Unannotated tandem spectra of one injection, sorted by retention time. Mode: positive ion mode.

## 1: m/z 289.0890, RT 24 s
Peak m/z,rel. int.
81.032,41
109.024,32
127.037,53
149.982,38
167.026,34
168.050,42
177.021,53
203.025,37
203.053,326
204.057,45
205.993,50
229.082,129
246.901,45
251.069,101
260.106,49
267.071,43
274.091,34
289.088,1000

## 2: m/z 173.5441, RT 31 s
Peak m/z,rel. int.
106.987,60
110.977,49
111.043,40
115.918,57
120.042,51
128.020,46
131.977,38
132.001,97
133.018,44
134.135,69
139.003,35
139.033,51
140.949,37
150.013,208
152.998,35
162.032,144
171.040,1000

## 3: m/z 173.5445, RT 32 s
Peak m/z,rel. int.
84.959,57
99.000,52
109.099,83
115.006,57
119.010,101
122.020,47
132.003,93
135.959,67
140.987,47
143.002,75
143.996,47
150.009,83
154.998,65
158.998,49
161.011,135
162.038,184
163.960,75
171.042,1000

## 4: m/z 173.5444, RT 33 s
Peak m/z,rel. int.
99.022,47
106.993,47
125.000,37
128.023,114
132.001,84
133.970,43
134.942,39
134.994,39
137.002,47
147.039,45
148.129,41
149.936,53
150.009,94
156.065,45
161.012,51
162.037,61
170.044,77
171.040,1000

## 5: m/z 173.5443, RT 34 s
Peak m/z,rel. int.
96.995,38
97.022,58
124.989,86
137.028,64
137.998,44
139.037,46
143.004,66
144.980,38
146.068,44
148.039,46
150.016,55
150.042,78
152.993,75
154.955,44
158.993,51
162.036,168
170.993,49
171.042,1000

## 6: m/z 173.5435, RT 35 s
Peak m/z,rel. int.
98.976,54
106.996,68
114.953,65
115.007,70
124.976,57
128.025,61
133.983,74
137.000,61
137.028,59
144.986,70
148.036,61
150.018,116
150.089,57
161.010,72
162.037,159
162.194,87
164.034,78
171.041,1000

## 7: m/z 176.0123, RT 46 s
Peak m/z,rel. int.
84.960,675
116.928,750
120.968,475
125.006,925
133.922,400
134.971,475
135.973,700
138.953,575
140.960,325
144.979,825
146.976,600
147.046,475
150.019,825
156.973,500
157.992,775
158.971,700
173.042,375
176.012,1000

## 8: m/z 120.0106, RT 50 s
Peak m/z,rel. int.
78.985,69
93.066,37
97.002,106
120.010,1000

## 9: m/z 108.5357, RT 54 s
Peak m/z,rel. int.
80.991,79
86.528,128
87.006,86
98.510,1000
100.232,48

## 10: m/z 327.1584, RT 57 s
Peak m/z,rel. int.
163.093,74
185.060,172
187.038,74
188.981,71
193.042,106
213.029,87
217.048,71
233.988,77
239.069,286
241.052,225
243.068,69
255.066,108
259.093,167
260.950,90
271.100,177
281.160,95
285.110,185
327.163,1000

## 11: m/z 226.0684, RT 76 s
Peak m/z,rel. int.
96.003,279
123.041,500
128.966,291
131.051,512
141.956,349
148.049,326
155.025,558
165.069,267
171.040,407
175.040,1000
175.977,337
189.077,395
201.049,337
207.987,349
211.077,430
213.051,604
214.060,709
226.070,791

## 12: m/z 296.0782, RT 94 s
Peak m/z,rel. int.
98.975,59
161.011,37
163.038,1000
164.042,99
170.021,46
185.012,49
203.022,52
219.015,142
237.006,57
237.028,109
255.019,36
255.052,54
264.056,52
273.063,742
274.062,35
279.020,40
282.066,52
291.023,42

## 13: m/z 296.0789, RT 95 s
Peak m/z,rel. int.
105.033,122
131.002,58
161.018,48
163.038,1000
164.041,79
200.033,49
203.025,46
219.019,100
237.025,59
255.054,78
261.027,36
264.061,103
273.062,859
274.065,92
282.067,58
285.074,42
291.019,64
291.041,69

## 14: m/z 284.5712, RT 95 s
Peak m/z,rel. int.
85.028,57
119.052,54
158.037,45
161.016,42
163.038,1000
164.043,140
185.009,44
187.137,42
188.988,66
195.009,42
198.964,44
219.017,102
237.011,92
250.204,42
254.739,65
263.998,56
273.025,61
273.064,511

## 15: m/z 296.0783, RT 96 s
Peak m/z,rel. int.
105.032,448
106.037,76
112.993,52
140.989,51
149.007,50
156.022,50
163.038,1000
201.001,52
205.050,101
219.023,51
237.000,56
237.028,83
255.051,130
264.061,66
273.024,89
273.061,756
274.071,157
291.042,132

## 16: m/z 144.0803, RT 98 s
Peak m/z,rel. int.
84.961,111
115.053,48
127.056,43
144.078,1000

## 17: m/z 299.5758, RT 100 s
Peak m/z,rel. int.
85.026,87
110.977,56
129.054,36
170.969,35
178.024,39
183.028,61
193.051,391
198.970,35
206.030,73
215.045,53
231.094,35
267.021,46
270.019,41
274.161,37
279.063,1000
281.014,47
288.070,127
297.080,90

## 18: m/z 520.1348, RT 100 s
Peak m/z,rel. int.
85.027,54
129.053,21
133.028,26
147.066,22
178.026,38
193.049,1000
194.052,98
215.031,68
219.017,28
279.060,30
309.030,25
321.023,22
331.099,57
335.044,21
355.102,255
356.104,39
501.161,40
520.135,423

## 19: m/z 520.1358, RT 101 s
Peak m/z,rel. int.
129.054,45
178.025,27
193.049,1000
194.052,102
215.033,66
219.018,26
285.032,27
331.097,99
335.046,21
355.104,279
356.106,59
377.086,23
501.164,42
520.138,484

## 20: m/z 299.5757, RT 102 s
Peak m/z,rel. int.
87.045,127
125.016,127
129.056,167
149.010,140
193.053,149
201.017,186
203.195,131
219.031,163
226.090,136
242.078,158
270.063,140
275.786,131
276.088,217
279.060,1000
280.060,136
281.064,127
288.078,253
291.077,149

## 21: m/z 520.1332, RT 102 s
Peak m/z,rel. int.
85.026,139
190.092,73
193.050,1000
194.054,75
195.104,72
207.058,67
209.045,219
215.037,76
229.085,58
246.122,57
331.106,194
355.102,301
356.113,60
366.959,60
499.990,66
501.162,115
503.201,60
520.134,130

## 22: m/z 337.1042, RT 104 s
Peak m/z,rel. int.
115.054,59
146.995,64
175.042,116
191.035,66
215.019,69
234.172,64
237.178,69
246.043,109
257.082,66
257.109,61
264.051,85
284.875,83
291.014,59
294.064,61
308.060,140
309.042,64
335.101,99
337.100,1000

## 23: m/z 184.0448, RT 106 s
Peak m/z,rel. int.
83.945,108
96.993,140
97.969,275
97.993,117
111.069,131
113.061,131
113.964,122
114.973,162
131.973,248
141.958,698
143.984,126
149.985,117
159.967,1000
164.986,113
165.096,167
177.960,117
177.974,126
179.043,230

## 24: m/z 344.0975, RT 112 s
Peak m/z,rel. int.
77.041,45
81.031,39
116.044,56
134.059,1000
135.064,139
147.119,44
149.100,38
163.076,35
236.119,34
243.172,78
256.097,38
267.072,38
296.043,35
298.760,46
326.083,34
332.008,37
341.887,43
344.097,223

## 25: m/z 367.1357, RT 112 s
Peak m/z,rel. int.
91.037,395
126.997,789
132.012,368
134.061,421
138.022,421
155.088,408
159.036,434
175.037,658
177.058,723
187.112,447
203.021,408
205.120,540
207.043,368
207.068,684
234.036,460
263.128,1000
315.106,421
365.140,434

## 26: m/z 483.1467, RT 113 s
Peak m/z,rel. int.
131.050,37
147.043,39
149.849,42
184.102,36
203.051,104
227.018,47
252.071,36
275.979,36
293.069,37
316.031,38
321.095,121
322.105,36
365.054,36
399.063,38
432.481,40
439.147,55
481.174,37
483.148,1000

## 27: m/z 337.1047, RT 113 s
Peak m/z,rel. int.
105.031,93
123.030,45
143.000,52
145.040,62
159.002,52
202.128,53
215.073,52
236.083,48
237.035,58
248.033,47
264.112,47
281.062,43
284.958,45
285.059,48
294.918,108
309.053,48
326.090,45
337.104,1000

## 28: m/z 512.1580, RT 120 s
Peak m/z,rel. int.
168.059,35
175.039,106
187.039,61
187.071,51
193.046,53
201.051,41
207.060,38
208.064,39
229.086,1000
230.088,98
251.066,39
281.076,81
299.063,30
391.135,247
392.134,42
509.130,33
509.187,34
512.158,93

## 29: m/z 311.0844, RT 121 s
Peak m/z,rel. int.
127.038,32
143.002,33
149.060,45
161.013,53
178.024,53
179.027,38
193.049,1000
194.052,96
201.007,33
203.024,48
219.018,81
237.027,106
270.052,39
273.023,44
279.061,45
288.068,475
291.041,85
300.073,46

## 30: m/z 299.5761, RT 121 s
Peak m/z,rel. int.
98.978,108
112.992,84
121.029,79
127.037,77
158.990,75
179.023,114
189.024,53
193.049,1000
194.045,68
198.970,66
200.981,59
219.022,77
231.094,65
237.029,107
270.057,75
280.095,65
288.068,610
297.074,95

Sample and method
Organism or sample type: Citrus sinensis
Acquired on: maXis 4G
Study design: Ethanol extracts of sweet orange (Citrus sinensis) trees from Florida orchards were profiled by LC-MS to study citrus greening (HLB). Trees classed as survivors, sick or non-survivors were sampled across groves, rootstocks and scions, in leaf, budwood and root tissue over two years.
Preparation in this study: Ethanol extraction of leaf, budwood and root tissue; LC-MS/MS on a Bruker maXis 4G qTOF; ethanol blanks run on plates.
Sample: health: Sick; genotype: rootstock 897 (Cleo x Flying Dragon Trifoliate); extract: ethanol; strain: Ruby Red scion; material: Roots; setting: orchard grove; disease rating: 4
Project: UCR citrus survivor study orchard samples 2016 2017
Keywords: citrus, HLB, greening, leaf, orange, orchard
